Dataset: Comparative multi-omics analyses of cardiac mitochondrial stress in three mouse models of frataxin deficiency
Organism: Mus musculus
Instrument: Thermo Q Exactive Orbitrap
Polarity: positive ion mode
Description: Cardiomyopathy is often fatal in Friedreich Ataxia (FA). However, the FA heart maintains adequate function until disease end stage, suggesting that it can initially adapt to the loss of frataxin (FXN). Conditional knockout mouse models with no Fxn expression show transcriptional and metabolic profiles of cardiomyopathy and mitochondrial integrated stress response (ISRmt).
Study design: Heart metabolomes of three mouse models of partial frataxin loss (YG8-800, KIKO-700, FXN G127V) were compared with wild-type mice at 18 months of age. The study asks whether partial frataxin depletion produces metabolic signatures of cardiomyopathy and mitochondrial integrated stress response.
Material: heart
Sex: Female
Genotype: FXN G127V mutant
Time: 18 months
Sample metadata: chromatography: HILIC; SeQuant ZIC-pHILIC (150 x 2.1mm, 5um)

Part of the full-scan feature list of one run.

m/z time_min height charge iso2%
229.170 8.64 2.2e5 1 -
143.082 8.64 1.7e5 - -
297.007 8.64 1.2e5 - -
142.086 8.64 9.6e4 - -
182.026 8.64 8.3e4 - -
190.144 8.64 8.0e4 - -
109.076 8.64 6.7e4 - -
263.031 8.64 6.1e4 - -
265.052 8.64 6.1e4 - -
283.009 8.64 3.2e4 - -
298.995 8.64 2.9e4 - -
199.039 8.66 2.4e5 - -
339.018 8.66 2.2e5 1 -
323.040 8.66 2.0e5 1 -
209.052 8.66 1.9e5 - -
239.019 8.66 1.7e5 - -
164.067 8.66 1.2e5 - -
266.006 8.66 9.5e4 - -
254.996 8.66 8.3e4 - -
307.063 8.66 5.7e4 - -
197.009 8.66 5.1e4 - -
282.014 8.66 5.0e4 - -
366.991 8.66 3.8e4 - -
309.957 8.66 3.2e4 - -
138.092 8.66 2.7e4 - -
114.070 8.66 2.5e4 - -
206.028 8.68 2.7e5 - -
184.003 8.68 2.1e5 - -
281.030 8.68 2.0e5 - -
169.080 8.68 7.6e4 - -
168.025 8.68 7.3e4 - -
146.019 8.68 6.8e4 - -
338.967 8.68 6.6e4 - -
197.059 8.68 6.2e4 - -
215.158 8.68 4.9e4 - -
369.213 8.68 4.9e4 - -
404.993 8.68 4.5e4 - -
197.961 8.68 4.2e4 - -
337.983 8.68 4.1e4 - -
159.100 8.68 4.0e4 - -
189.087 8.68 3.8e4 - -
122.060 8.68 3.7e4 - -
222.066 8.68 3.5e4 - -
440.003 8.68 3.2e4 - -
185.046 8.68 3.1e4 - -
212.986 8.68 3.0e4 - -
153.077 8.68 2.7e4 - -
322.006 8.71 1.0e5 - -
180.979 8.71 8.8e4 - -
304.008 8.71 6.2e4 - -
190.050 8.71 5.6e4 - -
341.992 8.71 4.9e4 - -
124.024 8.73 1.9e5 1 -
247.004 8.73 1.5e5 - -
107.967 8.73 1.2e5 - -
297.991 8.73 1.1e5 - -
382.969 8.73 5.3e4 - -
193.002 8.73 4.5e4 - -
420.971 8.73 4.3e4 - -
262.982 8.75 2.1e5 - -
364.017 8.75 1.2e5 - -
224.979 8.75 1.0e5 - -
388.280 8.75 9.2e4 - -
162.131 8.75 9.2e4 - -
189.123 8.75 8.7e4 - -
265.956 8.75 8.3e4 - -
223.042 8.75 6.7e4 - -
306.983 8.75 6.1e4 - -
160.109 8.75 6.0e4 - -
390.260 8.77 1.3e5 - -
379.994 8.77 1.0e5 - -
288.030 8.77 6.5e4 - -
168.052 8.77 5.3e4 - -
162.100 8.79 3.5e5 - -
165.120 8.79 1.5e5 - -
160.122 8.79 1.2e5 - -
340.997 8.79 7.1e4 - -
301.107 8.81 3.1e5 - -
832.240 8.81 3.4e4 - -
85.028 8.81 2.6e4 - -
285.130 8.83 1.8e5 - -
244.103 8.83 1.0e5 - -
103.039 8.83 8.1e4 - -
168.123 8.83 7.9e4 - -
200.069 8.85 1.3e5 - -
307.223 8.85 7.3e4 - -
101.060 8.85 7.2e4 - -
305.244 8.85 3.9e4 - -
102.091 8.87 1.5e5 - -
260.081 8.87 1.2e5 - -
162.615 8.87 4.8e4 - -
180.160 8.89 1.1e5 - -
89.071 8.89 6.6e4 - -
115.095 8.91 8.5e4 - -
162.167 8.93 1.1e5 - -
384.055 8.93 1.1e5 - -
329.006 8.93 8.0e4 - -
245.181 8.95 2.6e5 - -
221.186 8.95 1.1e5 - -
118.065 8.95 9.1e4 - -
162.077 8.95 8.3e4 - -
261.145 8.95 3.2e4 - -
205.072 8.97 2.2e5 - -
212.128 8.97 1.3e5 - -
446.198 8.97 1.2e5 - -
270.202 8.97 1.1e5 - -
173.092 8.97 9.6e4 - -
215.158 8.97 7.4e4 - -
423.103 8.97 7.3e4 - -
407.128 8.97 6.8e4 - -
483.134 8.97 6.8e4 - -
119.049 8.97 6.3e4 - -
201.087 8.97 6.0e4 - -
403.088 8.97 2.8e4 - -
246.100 8.97 2.7e4 - -
122.072 8.99 3.1e5 - -
136.076 8.99 2.8e5 - -
264.050 8.99 2.6e5 - -
278.008 8.99 2.3e5 - -
462.176 8.99 2.0e5 - -
305.027 8.99 1.7e5 - -
439.092 8.99 1.3e5 - -
96.044 8.99 1.3e5 - -
104.113 8.99 1.2e5 - -
265.069 8.99 1.0e5 - -
327.143 8.99 1.0e5 - -
142.123 8.99 9.3e4 - -
343.234 8.99 9.1e4 - -
379.070 8.99 8.1e4 - -
378.039 8.99 7.6e4 - -
164.136 8.99 3.6e4 - -
611.185 8.99 3.0e4 - -
97.040 9.02 2.5e5 - -
384.043 9.02 1.1e5 - -
232.170 9.02 1.1e5 - -
758.221 9.02 9.5e4 - -
404.119 9.02 9.1e4 - -
473.096 9.02 7.6e4 - -
140.034 9.02 6.9e4 - -
183.025 9.02 4.6e4 - -
325.125 9.02 4.0e4 - -
84.057 9.02 4.0e4 - -
140.045 9.02 3.1e4 - -
423.115 9.04 1.6e5 - -
157.097 9.04 9.9e4 - -
98.975 9.04 9.2e4 - -
147.044 9.04 7.1e4 - -
347.106 9.04 2.8e4 - -
117.066 9.04 2.7e4 - -
245.098 9.06 3.5e5 - -
144.102 9.06 2.4e5 - -
165.054 9.06 2.2e5 - -
228.051 9.06 1.5e5 - -
201.055 9.06 1.1e5 - -
110.060 9.06 9.4e4 - -
259.013 9.06 9.2e4 - -
342.033 9.06 8.2e4 - -
190.050 9.06 7.3e4 - -
135.055 9.06 7.2e4 - -
400.020 9.06 6.5e4 - -
280.005 9.06 6.2e4 - -
280.983 9.06 6.1e4 - -
242.081 9.06 5.9e4 - -
206.070 9.08 2.8e5 - -
291.191 9.08 2.7e5 1 -
265.112 9.08 2.1e5 - -
499.113 9.08 1.5e5 - -
116.144 9.08 9.8e4 - -
286.075 9.08 9.1e4 - -
283.058 9.08 8.2e4 - -
131.163 9.08 8.1e4 - -
568.421 9.08 7.9e4 - -
248.170 9.08 7.8e4 - -
264.093 9.08 7.6e4 - -
348.070 9.08 6.9e4 - -
218.102 9.08 6.8e4 - -
140.082 9.08 5.5e4 - -
250.145 9.10 3.4e5 - -
148.078 9.10 2.7e5 - -
280.070 9.10 2.6e5 1 -
140.038 9.10 1.9e5 - -
203.223 9.10 1.8e5 - -
319.076 9.10 1.4e5 - -
139.087 9.10 1.2e5 - -
363.093 9.10 1.2e5 - -
267.113 9.10 1.2e5 - -
73.052 9.10 1.1e5 - -
205.155 9.10 1.1e5 - -
227.223 9.10 9.3e4 - -
278.124 9.10 8.8e4 - -
225.030 9.10 8.3e4 - -
279.093 9.10 7.5e4 - -
301.101 9.10 7.3e4 - -
303.056 9.10 5.7e4 - -
244.094 9.10 5.6e4 - -
371.116 9.10 5.5e4 - -
163.050 9.10 5.4e4 - -
760.221 9.10 3.4e4 - -
192.123 9.10 2.6e4 - -
273.123 9.12 2.7e5 - -
